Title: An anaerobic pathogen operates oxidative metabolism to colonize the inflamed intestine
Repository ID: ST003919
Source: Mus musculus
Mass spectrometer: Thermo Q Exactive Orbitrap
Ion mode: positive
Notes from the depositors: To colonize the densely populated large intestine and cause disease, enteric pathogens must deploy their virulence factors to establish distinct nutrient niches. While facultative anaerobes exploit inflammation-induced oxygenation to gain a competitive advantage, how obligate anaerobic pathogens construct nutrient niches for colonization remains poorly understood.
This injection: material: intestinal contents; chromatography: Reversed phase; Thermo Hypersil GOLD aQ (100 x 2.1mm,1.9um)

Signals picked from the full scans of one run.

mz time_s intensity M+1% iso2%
221.8002 85 9.6e5 - -
209.6367 85 8.8e5 - -
331.2338 85 4.7e6 20 -
458.1880 85 4.2e6 22 -
440.1775 85 8.2e5 - -
119.0653 85 8.0e5 - -
173.1160 86 3.7e6 17 -
170.0812 86 2.2e6 - -
345.2244 86 1.4e6 19 -
232.1405 86 1.2e6 - -
300.1190 86 1.1e6 - -
158.0925 86 3.1e6 9 -
184.0606 86 5.2e6 10 -
238.1550 86 2.1e6 13 -
162.0950 86 1.1e6 - -
154.0500 86 1.1e6 - -
86.0353 86 1.1e6 - -
323.1826 86 7.8e6 14 -
215.1028 86 3.5e6 11 -
246.1448 86 2.2e6 - -
541.2729 86 1.9e6 20 -
317.1912 86 9.0e5 28 -
211.7967 86 8.9e5 - -
304.1390 86 8.1e5 - -
264.0979 86 7.8e5 - -
268.0930 87 8.1e6 12 -
346.0910 87 4.2e6 11 -
174.0762 87 1.1e6 - -
269.1010 87 1.0e6 - -
213.1234 87 3.8e6 10 -
136.0618 87 2.3e6 - -
186.1238 87 2.1e6 9 92
365.1818 87 2.1e6 22 -
346.1244 87 2.0e6 13 -
267.1452 87 1.5e6 - -
183.0947 87 1.2e6 20 -
309.1668 87 1.1e6 20 -
216.0980 87 7.8e5 - -
245.1607 87 2.3e6 15 -
375.2349 87 1.4e6 17 -
189.1146 87 2.1e6 14 -
231.1452 87 1.8e6 8 -
156.0769 87 1.2e6 - -
184.1082 87 9.8e5 - -
317.2183 88 3.2e6 - -
291.1549 88 2.5e6 15 -
195.1291 88 1.7e6 22 -
201.6267 88 1.4e6 18 -
219.1340 88 3.1e6 11 -
341.1455 88 1.5e6 16 -
402.2459 88 1.3e6 22 -
160.1081 88 1.2e6 - -
236.1129 88 1.1e6 - -
227.1026 88 1.0e6 - -
389.2504 88 9.9e5 17 -
180.1238 88 5.1e6 18 -
243.6372 88 2.2e6 23 -
162.0761 88 1.5e6 - -
112.0756 88 9.1e5 - -
180.1364 88 3.9e6 14 -
269.1495 89 4.6e6 15 -
359.2399 89 4.3e6 14 -
110.0600 89 3.1e6 6 -
147.5943 89 3.0e6 - -
362.0858 89 2.4e6 11 -
292.1291 89 1.8e6 15 -
203.1391 89 1.7e6 - -
359.2650 89 1.4e6 17 -
186.1182 89 1.3e6 21 -
131.0533 89 9.0e5 - -
120.0808 89 8.4e5 - -
294.1812 89 4.5e6 17 -
289.1506 89 2.6e6 14 -
148.0605 89 2.3e6 - -
389.2393 89 2.0e6 21 -
212.1030 89 1.6e6 - -
288.1917 89 1.5e6 15 -
176.0918 89 7.4e5 - -
172.0605 89 4.1e6 9 -
212.0530 89 2.9e6 8 -
95.0494 89 1.1e6 - -
123.0440 89 4.4e6 10 -
119.0491 89 2.4e6 9 -
147.0441 89 2.3e6 15 -
401.1166 89 1.6e6 18 -
363.1548 89 1.6e6 17 -
91.0545 89 1.5e6 - -
195.1235 89 1.3e6 19 -
187.1078 89 7.6e5 - -
269.1607 90 2.7e6 12 -
413.2142 90 8.7e5 - -
223.1421 90 2.3e6 24 -
445.2768 90 2.1e6 - -
460.2765 90 1.9e6 21 -
401.1666 90 1.9e6 16 -
118.0862 91 4.2e6 - -
260.1605 91 3.5e6 13 -
137.0459 91 3.1e6 - -
230.6420 91 2.4e6 - -
136.0619 91 1.8e6 - -
279.1009 91 1.1e6 21 -
431.1409 91 9.7e5 21 -
537.2226 91 7.5e5 51 -
200.1030 91 3.8e6 11 -
375.1915 91 2.5e6 28 -
282.0833 91 2.2e6 10 -
375.2237 91 1.5e6 15 -
567.1906 91 1.3e6 18 -
270.1812 91 1.0e6 15 -
100.0758 91 1.0e6 - -
240.0866 91 9.0e5 - -
250.0934 91 7.8e5 - -
417.2454 91 7.6e5 17 -
345.2244 92 1.8e6 16 -
242.1135 92 1.3e6 14 -
188.1156 92 1.2e6 24 -
245.1608 92 8.1e5 - -
141.0340 92 4.5e6 - -
173.1160 92 1.9e6 - -
450.1618 92 1.6e6 22 -
552.1797 92 2.7e6 22 -
288.1189 93 3.8e6 - -
297.1444 93 3.3e6 14 -
230.1136 93 1.3e6 11 -
219.1340 93 3.3e6 9 -
311.1236 93 9.8e5 14 -
141.0340 93 6.5e6 6 -
273.0761 93 5.4e6 12 -
174.1238 93 3.5e6 8 -
270.0854 93 9.0e5 - -
541.1569 93 3.6e6 22 4
559.1508 93 1.1e6 22 -
247.1289 94 2.2e6 12 -
291.0698 94 1.3e6 20 -
138.0429 94 1.2e6 - -
501.2302 94 1.0e6 25 -
233.1497 94 5.8e6 11 -
524.1736 94 1.7e6 19 -
180.1364 94 6.5e6 17 -
256.0928 94 4.8e6 12 -
259.1289 94 2.1e6 11 -
359.2651 94 2.0e6 20 -
221.0955 94 1.7e6 9 -
102.1278 94 1.0e6 - -
449.2392 94 8.5e5 22 -
176.0554 94 8.5e5 - -
226.1550 94 8.9e5 - -
195.1291 94 7.4e5 20 -
172.1081 95 6.3e6 8 3
252.1505 95 1.0e6 20 -
283.1400 95 8.4e5 - -
215.1392 96 2.9e6 11 -
203.1177 96 9.4e5 - -
260.1606 97 4.6e6 12 -
159.1493 97 1.5e6 11 -
273.1193 97 1.4e6 13 -
194.1395 97 1.3e6 17 -
237.1452 97 9.0e5 - -
140.0819 97 7.4e5 - -
300.1190 97 2.6e6 14 -
167.0565 97 9.1e5 - -
212.0918 97 8.0e5 11 -
233.1084 97 2.4e6 21 -
161.5974 97 1.9e6 15 -
333.1767 97 1.6e6 13 -
180.1238 97 1.0e6 19 -
359.2400 97 7.8e5 13 -
322.1873 97 2.0e6 13 -
234.0973 97 1.3e6 9 -
151.0616 97 1.0e6 - -
258.1238 97 8.0e5 - -
342.1660 97 8.0e5 14 -
465.2093 98 2.4e6 21 4
221.0922 98 1.5e6 12 -
737.3198 98 1.2e6 31 9
224.1110 98 8.7e5 11 -
152.0568 98 5.2e6 5 -
269.1608 98 3.0e6 13 -
222.0796 98 1.4e6 - -
620.2033 98 1.4e6 25 -
359.1560 98 1.0e6 33 -
625.1587 98 9.5e5 28 -
268.1041 98 4.8e6 10 30
121.0648 98 3.5e6 8 -
142.0976 98 3.0e6 5 5
206.1025 98 2.0e6 10 -
138.0915 98 1.5e6 11 -
304.1503 98 1.1e6 14 -
226.1551 98 8.9e5 - -
294.1183 98 2.8e6 13 -
276.1078 99 1.3e6 12 -
188.0555 99 2.9e6 8 -
310.1740 99 1.8e6 25 -
170.0449 99 1.3e6 11 -
174.1239 99 1.2e6 - -
208.0718 99 1.0e6 - -
213.9798 99 8.6e5 - -
188.1157 99 8.1e5 19 -
260.1969 99 2.1e6 13 -
375.2238 99 1.2e6 15 -
